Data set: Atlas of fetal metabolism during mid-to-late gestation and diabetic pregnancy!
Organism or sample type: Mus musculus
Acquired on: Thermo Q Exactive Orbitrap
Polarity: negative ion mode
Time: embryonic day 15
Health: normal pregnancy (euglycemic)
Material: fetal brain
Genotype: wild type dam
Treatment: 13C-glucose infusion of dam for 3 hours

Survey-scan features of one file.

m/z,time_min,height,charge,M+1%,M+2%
358.8370,14.13,2.8e4,-,-,-
94.9691,14.13,2.2e4,-,-,-
182.9359,14.19,1.3e5,-,-,-
184.9327,14.19,4.1e4,-,-,-
411.0888,14.19,3.3e4,-,-,-
156.9537,14.19,1.4e4,-,-,-
380.8192,14.19,1.2e4,-,-,-
174.9169,14.19,1.2e4,-,-,-
158.9241,14.25,1.9e5,-,-,-
340.8390,14.25,1.3e5,-,-,-
362.8214,14.25,4.8e4,-,-,-
178.9141,14.25,2.5e4,-,-,-
384.8029,14.25,1.5e4,-,-,-
320.8615,14.25,1.5e4,-,-,-
215.0463,14.25,1.2e4,-,-,-
438.8159,14.25,1.2e4,-,-,-
484.8784,14.31,2.2e4,-,-,-
297.1522,14.31,1.6e4,-,-,-
185.0272,14.37,4.0e4,-,-,-
95.0038,14.37,2.4e4,-,-,-
150.9368,14.37,1.5e4,-,-,-
142.9618,14.37,1.5e4,-,-,-
182.9551,14.42,1.1e5,-,-,-
182.9793,14.42,2.8e4,-,-,-
214.9329,14.42,1.2e4,-,-,-
325.1835,14.48,2.5e4,-,-,-
152.9699,14.55,1.2e4,-,-,-
95.0044,14.60,1.6e4,-,-,-
182.9314,14.66,5.8e4,-,-,-
185.0289,14.66,2.7e4,-,-,-
182.8976,14.72,1.5e5,-,-,-
184.8933,14.72,5.1e4,-,-,-
198.9078,14.72,1.6e4,-,-,-
420.8055,14.72,1.4e4,-,-,-
100.0390,14.72,1.2e4,-,-,-
165.9964,14.72,1.2e4,-,-,-
398.8232,14.78,8.1e4,-,-,-
184.9887,14.78,4.0e4,-,-,-
209.8922,14.78,2.4e4,-,-,-
183.0277,14.84,1.3e5,-,-,-
